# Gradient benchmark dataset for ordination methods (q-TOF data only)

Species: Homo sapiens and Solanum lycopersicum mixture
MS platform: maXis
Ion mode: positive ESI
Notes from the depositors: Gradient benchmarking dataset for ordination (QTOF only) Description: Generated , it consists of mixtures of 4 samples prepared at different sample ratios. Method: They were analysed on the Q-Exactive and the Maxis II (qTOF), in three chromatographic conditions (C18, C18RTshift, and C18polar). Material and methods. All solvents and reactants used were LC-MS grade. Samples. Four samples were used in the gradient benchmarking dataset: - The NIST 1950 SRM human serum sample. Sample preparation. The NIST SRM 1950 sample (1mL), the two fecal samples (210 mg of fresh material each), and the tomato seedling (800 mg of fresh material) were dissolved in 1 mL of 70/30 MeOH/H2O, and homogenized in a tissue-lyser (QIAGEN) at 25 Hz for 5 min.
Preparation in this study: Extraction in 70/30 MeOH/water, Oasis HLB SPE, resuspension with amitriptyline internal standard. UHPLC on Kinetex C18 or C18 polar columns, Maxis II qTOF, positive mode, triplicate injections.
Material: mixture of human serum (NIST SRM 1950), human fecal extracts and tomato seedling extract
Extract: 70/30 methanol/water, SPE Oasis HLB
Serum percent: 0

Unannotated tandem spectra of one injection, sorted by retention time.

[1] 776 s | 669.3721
BEGIN PEAKS
93.0720, 20
286.0285, 219
287.0321, 29
288.0216, 46
306.2791, 999
307.2853, 181
308.2875, 24
318.0543, 132
320.0545, 45
346.0840, 83
348.0795, 25
364.0956, 108
366.0988, 33
496.4698, 27
622.0229, 23
669.3641, 71
END PEAKS

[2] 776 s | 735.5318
BEGIN PEAKS
151.0792, 52
169.0823, 57
184.0772, 157
205.1196, 67
313.2752, 56
328.1552, 54
592.4375, 999
593.4340, 414
594.4456, 130
609.4321, 85
610.3701, 90
610.4473, 629
611.4541, 300
612.4478, 80
717.5162, 620
718.5182, 318
719.5208, 97
735.5268, 570
END PEAKS

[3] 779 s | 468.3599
BEGIN PEAKS
109.1004, 17
152.1512, 18
165.0932, 26
167.0994, 16
186.0640, 251
188.9939, 16
204.0770, 17
227.1029, 23
236.1344, 16
293.0773, 17
305.2805, 147
306.2880, 24
368.3531, 20
400.7903, 16
468.3577, 999
END PEAKS

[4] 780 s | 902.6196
BEGIN PEAKS
215.1800, 30
236.0912, 24
321.2576, 33
339.2676, 144
340.2700, 55
357.2771, 69
492.3108, 999
493.3141, 311
494.3183, 49
510.3224, 55
848.5838, 27
866.5977, 24
884.5976, 27
END PEAKS

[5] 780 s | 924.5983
BEGIN PEAKS
129.0263, 22
143.1529, 23
183.0654, 25
219.1297, 22
237.1288, 26
257.2069, 30
468.3560, 30
468.4555, 23
469.3636, 22
477.2496, 23
477.3405, 29
532.3133, 68
602.0906, 23
764.2969, 26
865.5009, 23
922.0009, 198
923.0229, 41
924.5917, 999
END PEAKS

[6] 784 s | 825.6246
BEGIN PEAKS
145.1016, 27
180.1026, 29
184.0747, 28
227.1764, 22
287.1989, 49
357.2812, 227
358.2801, 46
379.3003, 23
397.2355, 23
397.3103, 999
398.3158, 284
399.3173, 42
415.3232, 40
416.3192, 21
437.1976, 42
753.5807, 28
771.5843, 26
END PEAKS

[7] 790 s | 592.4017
BEGIN PEAKS
104.1065, 40
123.0783, 37
147.1204, 50
150.0678, 118
151.0751, 522
151.1460, 39
152.0785, 48
165.0892, 41
184.0728, 82
191.1070, 144
192.1103, 70
219.1379, 45
311.2189, 38
339.2523, 57
416.3613, 999
417.3661, 286
571.4380, 39
589.4457, 50
END PEAKS

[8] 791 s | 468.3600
BEGIN PEAKS
123.0442, 21
160.0777, 63
165.0957, 17
173.0569, 14
186.0645, 313
187.0388, 30
187.0692, 37
188.0852, 13
203.1100, 16
205.0835, 19
285.1913, 14
286.1925, 14
305.2827, 98
306.2869, 38
307.2862, 15
362.8125, 14
465.3660, 25
468.3580, 999
END PEAKS

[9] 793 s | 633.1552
BEGIN PEAKS
167.0565, 26
223.0616, 37
225.0561, 46
226.0434, 26
227.0454, 34
285.0138, 66
286.0122, 58
287.0060, 67
299.0593, 68
301.0596, 70
355.0665, 66
356.0713, 50
357.0707, 77
358.0697, 66
361.0305, 30
494.4908, 39
631.4721, 28
633.1521, 999
END PEAKS

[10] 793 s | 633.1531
BEGIN PEAKS
223.0604, 39
224.0645, 21
225.0461, 62
227.0414, 22
285.0091, 49
286.0099, 36
287.0056, 35
288.0111, 30
299.0632, 50
300.0636, 40
301.0585, 41
355.0720, 57
356.0719, 61
357.0722, 80
358.0709, 35
360.0273, 21
361.0256, 25
633.1531, 999
END PEAKS

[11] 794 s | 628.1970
BEGIN PEAKS
167.0567, 75
223.0645, 642
224.0627, 112
225.0439, 300
226.0428, 74
281.0499, 111
285.0097, 511
286.0131, 170
299.0628, 681
300.0614, 162
301.0584, 97
341.0203, 76
355.0708, 999
356.0725, 405
357.0673, 154
359.0297, 327
360.0298, 109
371.1005, 141
END PEAKS

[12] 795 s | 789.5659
BEGIN PEAKS
184.0742, 89
185.0753, 9
229.1937, 5
357.2775, 14
358.2816, 16
359.2833, 9
397.2741, 47
398.2755, 7
415.2823, 69
416.2851, 10
433.2923, 6
789.5623, 999
END PEAKS

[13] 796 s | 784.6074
BEGIN PEAKS
184.0736, 999
185.0758, 101
321.2521, 22
339.2695, 69
355.2567, 22
357.2791, 652
358.2809, 141
359.2884, 36
713.5529, 22
END PEAKS

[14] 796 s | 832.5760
BEGIN PEAKS
184.0748, 118
185.1339, 62
262.2537, 277
280.2722, 131
281.2672, 66
313.2182, 67
313.2735, 999
314.2799, 122
315.2955, 58
316.3105, 83
357.2826, 77
360.2286, 201
404.3253, 73
422.3261, 232
494.5103, 97
520.3140, 64
654.4850, 107
672.5010, 288
END PEAKS

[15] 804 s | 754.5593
BEGIN PEAKS
123.0442, 38
125.0012, 48
184.0740, 999
323.2654, 47
338.3050, 34
358.2899, 50
373.1890, 33
385.3395, 37
392.2411, 33
421.2054, 43
454.2906, 35
476.3077, 40
489.2919, 35
679.5360, 34
698.6484, 34
736.5488, 82
737.5690, 59
754.5621, 433
END PEAKS

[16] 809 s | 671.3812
BEGIN PEAKS
95.0871, 52
161.1301, 63
184.0734, 98
195.0050, 75
195.1194, 48
260.0492, 54
277.1908, 124
283.2479, 52
288.0355, 64
306.2777, 999
307.2607, 51
307.2881, 124
316.0785, 50
327.2075, 52
334.0862, 162
336.0789, 73
639.3533, 191
641.3473, 81
END PEAKS

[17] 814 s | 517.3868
BEGIN PEAKS
109.1007, 62
135.1219, 54
136.1176, 75
159.1280, 55
175.1530, 50
189.1702, 56
229.1586, 74
229.2286, 49
247.2406, 69
265.1724, 53
289.2213, 61
356.3312, 234
357.3283, 102
402.0536, 53
404.3051, 58
450.2526, 55
451.0799, 64
517.3866, 999
END PEAKS

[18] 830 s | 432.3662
BEGIN PEAKS
135.0813, 128
145.0954, 39
149.0970, 31
150.0710, 39
151.0759, 270
152.0845, 102
161.1346, 33
163.1084, 63
164.0844, 175
173.0989, 53
176.0798, 34
178.1249, 36
189.0912, 148
190.1021, 35
191.1066, 999
192.1095, 121
205.1120, 33
217.1183, 33
END PEAKS

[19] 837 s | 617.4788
BEGIN PEAKS
95.0858, 72
287.9409, 77
289.9426, 148
309.9530, 76
331.9508, 96
335.2138, 288
339.2467, 184
351.9655, 104
352.9413, 70
393.9713, 260
415.9608, 88
455.9851, 302
475.9925, 115
477.9903, 342
540.0083, 659
558.0168, 221
615.4848, 82
617.4714, 999
END PEAKS

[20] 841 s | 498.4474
BEGIN PEAKS
114.1307, 20
119.0869, 24
196.2043, 259
197.2070, 78
206.1911, 23
208.2066, 999
209.2083, 143
226.2165, 148
380.0903, 22
END PEAKS

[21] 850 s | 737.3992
BEGIN PEAKS
134.9794, 44
184.0762, 72
209.0803, 47
263.2444, 54
286.0241, 79
305.2336, 54
314.2801, 50
318.0526, 121
320.0489, 47
342.2793, 999
343.2793, 168
344.2791, 57
346.0872, 130
464.2784, 50
705.3638, 346
706.3641, 166
707.3878, 115
735.5298, 67
END PEAKS

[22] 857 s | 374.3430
BEGIN PEAKS
108.0927, 55
109.0675, 55
112.0775, 194
135.1155, 76
139.0705, 52
150.1281, 73
151.1482, 56
166.1219, 52
166.1497, 53
208.1730, 68
236.1985, 57
270.9754, 62
289.2499, 119
296.1048, 51
312.3358, 60
322.0872, 53
346.3475, 127
374.3400, 999
END PEAKS

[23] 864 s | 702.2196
BEGIN PEAKS
184.0725, 370
195.0022, 171
223.0641, 846
224.0631, 134
225.0455, 222
281.0524, 172
285.0075, 330
299.0641, 520
300.0643, 201
341.0160, 246
355.0704, 999
356.0671, 350
357.0693, 228
359.0298, 392
360.0273, 137
371.0981, 181
373.0947, 128
429.0880, 164
END PEAKS

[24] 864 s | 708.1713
BEGIN PEAKS
107.0874, 39
123.1165, 44
134.9810, 57
195.0014, 42
263.2411, 43
296.3001, 63
299.2623, 58
310.3117, 90
313.2693, 39
356.0668, 61
357.0653, 78
358.0646, 77
361.0233, 59
373.0954, 41
573.4865, 50
595.4706, 96
599.5109, 80
708.1672, 999
END PEAKS

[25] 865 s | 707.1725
BEGIN PEAKS
134.9802, 32
167.0558, 31
223.0624, 74
224.0642, 29
225.0493, 52
285.0101, 68
286.0082, 35
287.0136, 35
296.3007, 28
299.0609, 90
301.0614, 59
355.0708, 67
356.0708, 104
357.0680, 124
359.0299, 44
360.0332, 34
361.0293, 63
707.1694, 999
END PEAKS

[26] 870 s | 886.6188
BEGIN PEAKS
118.0960, 55
133.0654, 55
137.1044, 53
177.1301, 70
195.1367, 60
245.1892, 54
264.2450, 49
279.1936, 51
304.1113, 52
341.2855, 150
357.2682, 166
494.3248, 999
495.3323, 273
618.3550, 49
736.3943, 49
883.6138, 51
884.5980, 659
886.6112, 211
END PEAKS

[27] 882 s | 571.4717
BEGIN PEAKS
93.0675, 50
123.1206, 50
137.0956, 49
143.0336, 51
149.0931, 58
165.0585, 83
165.0914, 999
166.1002, 101
211.0881, 52
232.1757, 57
252.2664, 68
303.1941, 48
311.2960, 76
490.0370, 70
534.5239, 84
552.5491, 48
569.3937, 55
571.4706, 113
END PEAKS

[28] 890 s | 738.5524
BEGIN PEAKS
87.0455, 36
125.1350, 36
134.9812, 40
184.0666, 48
187.1170, 34
198.9712, 35
329.1797, 39
358.2909, 33
369.2447, 42
378.2735, 37
455.3046, 56
457.4098, 36
506.3504, 38
734.5410, 40
735.4977, 35
735.5381, 71
736.5383, 63
738.5438, 999
END PEAKS

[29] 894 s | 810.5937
BEGIN PEAKS
117.0963, 43
124.9958, 38
133.0634, 38
154.0500, 53
184.0733, 999
201.1597, 59
301.1613, 82
311.2764, 40
321.2509, 64
339.2709, 217
344.1880, 66
357.2811, 120
358.2023, 57
399.3201, 45
492.3131, 252
493.3089, 113
808.5511, 48
810.5965, 39
END PEAKS

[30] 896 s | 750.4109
BEGIN PEAKS
157.1075, 32
184.0728, 33
201.1656, 26
280.1500, 26
313.2695, 39
345.1636, 35
401.2626, 27
575.5059, 26
684.5216, 29
693.3025, 25
693.3562, 38
694.3700, 29
695.3455, 34
709.3799, 999
710.3831, 482
711.3785, 536
712.3779, 147
713.3848, 26
END PEAKS

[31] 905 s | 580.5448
BEGIN PEAKS
111.1130, 70
129.1016, 63
137.1269, 70
191.0682, 55
195.1749, 58
252.2655, 196
253.2777, 88
264.2207, 81
264.2691, 999
265.2716, 232
277.1379, 78
282.2773, 185
283.2781, 59
299.2585, 59
310.0900, 63
356.2090, 66
538.0684, 58
562.5230, 56
END PEAKS

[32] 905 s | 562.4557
BEGIN PEAKS
109.1000, 33
124.0039, 51
252.2772, 36
281.2982, 128
282.2792, 999
283.2859, 35
299.3062, 175
309.3290, 143
310.2373, 39
310.3112, 910
311.3232, 41
320.2192, 33
321.2255, 28
327.3365, 140
334.2418, 177
335.2423, 27
336.2398, 23
352.2534, 50
END PEAKS

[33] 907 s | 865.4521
BEGIN PEAKS
184.0714, 41
199.2017, 30
247.1696, 29
277.1861, 28
321.2441, 34
323.2468, 42
407.2278, 27
468.2552, 28
479.1507, 26
666.4427, 26
697.3618, 54
697.5375, 999
698.4177, 38
698.4739, 57
698.5424, 435
698.6366, 30
699.5482, 102
841.3160, 33
END PEAKS

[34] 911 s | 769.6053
BEGIN PEAKS
135.1180, 57
163.1484, 60
184.0738, 165
191.1819, 71
196.1441, 56
223.1714, 51
243.2139, 52
249.1837, 55
323.2770, 53
339.2733, 103
341.2787, 59
357.2786, 999
358.2829, 278
359.2914, 269
360.2930, 63
415.2741, 76
715.5555, 70
766.5648, 47
END PEAKS

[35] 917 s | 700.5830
BEGIN PEAKS
119.0842, 43
184.0726, 27
237.1075, 42
252.2703, 73
264.2688, 999
265.2758, 180
266.2872, 33
282.2810, 170
490.5052, 36
502.4896, 30
504.5131, 30
520.5132, 93
522.5248, 98
559.5117, 35
573.4827, 52
575.4985, 29
697.5366, 32
698.5397, 33
END PEAKS

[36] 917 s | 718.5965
BEGIN PEAKS
158.0812, 65
165.0925, 89
184.0749, 98
213.1637, 67
227.1787, 66
255.1382, 63
266.2864, 381
272.2575, 284
284.2936, 456
285.3014, 81
323.2810, 153
341.2834, 137
416.3155, 235
417.3111, 88
520.5078, 77
538.5211, 999
539.5222, 393
556.5264, 167
END PEAKS

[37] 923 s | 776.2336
BEGIN PEAKS
167.0569, 204
223.0635, 479
225.0431, 195
281.0513, 118
285.0140, 249
297.0826, 112
299.0630, 792
300.0606, 173
341.0187, 157
355.0693, 999
356.0700, 426
357.0673, 277
359.0280, 458
360.0315, 188
371.1018, 298
373.0958, 109
429.0903, 320
430.0877, 119
END PEAKS

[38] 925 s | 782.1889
BEGIN PEAKS
184.0733, 999
223.0605, 83
225.0569, 55
285.0115, 65
299.0657, 127
300.0622, 80
301.0594, 96
355.0699, 114
356.0722, 136
357.0678, 165
358.0644, 108
359.0270, 63
359.0716, 87
360.0258, 60
361.0275, 78
362.0236, 58
372.1089, 72
782.1883, 984
END PEAKS

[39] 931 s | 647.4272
BEGIN PEAKS
144.0806, 75
147.1140, 69
179.0339, 66
347.1754, 88
379.1590, 67
389.2456, 73
396.2155, 69
423.1627, 64
424.1763, 71
479.2292, 243
535.3051, 222
536.2985, 138
591.3433, 145
591.3716, 126
592.3771, 82
593.3844, 69
644.5673, 68
647.4210, 999
END PEAKS

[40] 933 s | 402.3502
BEGIN PEAKS
107.0516, 30
109.0648, 56
121.0637, 57
136.0515, 297
137.0604, 999
138.0675, 376
139.0755, 65
149.0602, 78
149.0961, 61
150.0670, 127
151.0760, 29
163.0743, 177
177.0922, 949
178.0946, 140
179.0982, 30
191.1087, 35
192.1128, 57
402.3466, 304
END PEAKS

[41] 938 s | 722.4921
BEGIN PEAKS
383.1399, 40
439.2021, 199
440.2056, 61
495.2654, 958
496.2705, 354
497.2706, 66
551.3276, 999
552.3306, 353
553.3304, 75
607.3910, 708
608.3965, 273
609.3974, 70
663.4517, 367
664.4562, 185
665.4606, 43
685.4335, 219
END PEAKS

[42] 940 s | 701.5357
BEGIN PEAKS
125.0183, 22
323.2549, 45
341.2414, 22
401.2658, 999
402.2685, 268
403.2735, 29
551.3237, 26
600.5006, 21
641.5114, 24
701.5328, 598
END PEAKS

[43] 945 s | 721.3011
BEGIN PEAKS
149.0009, 34
363.1745, 36
383.1431, 40
439.2045, 181
440.2050, 53
495.2666, 914
496.2676, 263
497.2716, 48
551.3285, 999
552.3293, 322
553.3860, 253
554.3918, 90
607.3194, 62
607.3913, 686
608.3973, 267
609.3952, 43
663.4496, 478
664.4629, 107
END PEAKS

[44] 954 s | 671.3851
BEGIN PEAKS
109.1026, 58
187.1118, 56
217.1755, 64
243.2453, 57
252.1618, 63
263.2332, 56
285.0193, 59
299.0637, 80
318.2055, 62
321.2536, 58
339.2734, 69
356.0681, 56
414.2994, 186
423.2410, 59
432.2753, 55
669.5020, 104
669.5381, 91
671.3828, 999
END PEAKS

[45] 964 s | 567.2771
BEGIN PEAKS
93.0673, 57
208.2052, 98
224.2358, 444
225.2397, 88
236.2361, 999
237.2439, 203
254.2502, 74
281.2962, 96
282.2787, 195
283.2816, 120
309.3294, 68
310.3103, 275
311.3093, 64
327.3400, 105
438.3461, 483
439.3484, 206
440.3493, 82
478.4401, 57
END PEAKS

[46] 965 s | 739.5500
BEGIN PEAKS
133.0620, 57
134.9755, 46
159.1020, 49
177.1330, 49
187.0389, 47
239.1250, 47
259.0868, 55
333.2678, 51
419.3478, 57
461.2412, 56
461.2901, 393
462.2866, 81
492.2354, 47
511.2480, 50
637.5189, 129
638.4870, 47
647.4326, 59
739.5408, 999
END PEAKS

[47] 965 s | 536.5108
BEGIN PEAKS
170.9674, 71
236.2387, 193
255.0167, 72
262.2528, 783
263.2563, 253
264.2664, 129
270.9878, 78
280.2617, 132
281.2999, 179
282.2770, 999
283.2846, 179
299.3015, 81
309.1070, 86
336.7915, 76
336.8278, 76
381.7986, 93
408.7946, 79
410.2380, 72
END PEAKS

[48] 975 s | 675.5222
BEGIN PEAKS
125.0081, 50
168.1139, 82
277.2508, 51
295.2600, 71
321.2428, 272
322.2460, 120
349.2359, 56
358.2336, 57
377.2665, 999
378.2694, 231
401.2805, 53
573.4832, 54
590.4750, 62
671.5342, 64
672.4582, 59
672.5220, 129
673.5196, 72
675.5130, 379
END PEAKS

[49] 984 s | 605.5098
BEGIN PEAKS
173.1337, 41
193.0857, 49
288.2720, 52
303.2691, 57
321.2246, 44
323.2537, 640
324.2551, 163
361.2343, 43
405.2105, 48
405.2867, 54
437.1989, 52
488.3627, 41
541.5241, 42
547.2849, 42
602.4966, 45
603.3955, 48
603.4927, 167
605.5145, 999
END PEAKS

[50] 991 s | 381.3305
BEGIN PEAKS
107.0878, 71
111.0822, 61
151.0299, 67
156.9942, 62
169.0167, 58
171.0909, 80
210.0491, 62
211.1226, 187
212.1109, 74
212.1321, 133
216.0708, 68
219.2106, 60
225.0745, 60
251.0458, 60
266.1018, 77
340.3611, 60
366.3087, 65
381.3282, 999
END PEAKS

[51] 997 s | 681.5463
BEGIN PEAKS
124.1215, 61
135.1209, 64
153.0146, 62
223.0904, 68
307.1623, 80
367.1068, 59
367.2114, 63
383.2151, 63
403.2876, 266
411.1776, 58
495.2749, 65
530.1711, 56
573.4897, 74
622.0272, 70
663.5761, 56
679.4515, 69
679.5123, 74
681.5441, 999
END PEAKS

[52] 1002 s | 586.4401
BEGIN PEAKS
137.1020, 66
147.1219, 85
324.2112, 102
327.9625, 69
362.1853, 86
373.9662, 70
418.2504, 369
419.2508, 86
455.9843, 139
474.3134, 999
475.3180, 263
475.9959, 106
476.3233, 130
495.9879, 86
530.3807, 111
531.3699, 103
558.0148, 430
586.4365, 100
END PEAKS

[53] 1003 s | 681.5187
BEGIN PEAKS
113.0604, 31
165.1246, 30
168.0054, 31
175.1526, 37
179.1111, 30
205.0028, 31
210.1238, 29
213.1588, 31
221.1944, 29
252.9956, 35
293.1454, 30
321.2372, 40
401.2668, 999
402.2686, 305
403.2743, 54
436.1675, 30
562.3506, 30
623.2853, 29
END PEAKS

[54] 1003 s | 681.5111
BEGIN PEAKS
125.0145, 38
149.1350, 23
401.2662, 999
402.2682, 156
579.4733, 31
681.5069, 673
END PEAKS

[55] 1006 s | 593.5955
BEGIN PEAKS
109.0982, 61
123.0814, 41
237.1055, 34
249.1046, 44
253.2775, 36
282.2776, 33
305.1580, 39
309.3250, 225
310.2485, 56
310.3105, 999
311.3134, 214
312.3249, 56
313.1607, 42
327.3362, 109
328.3433, 37
349.2030, 34
355.2997, 39
433.2812, 37
END PEAKS
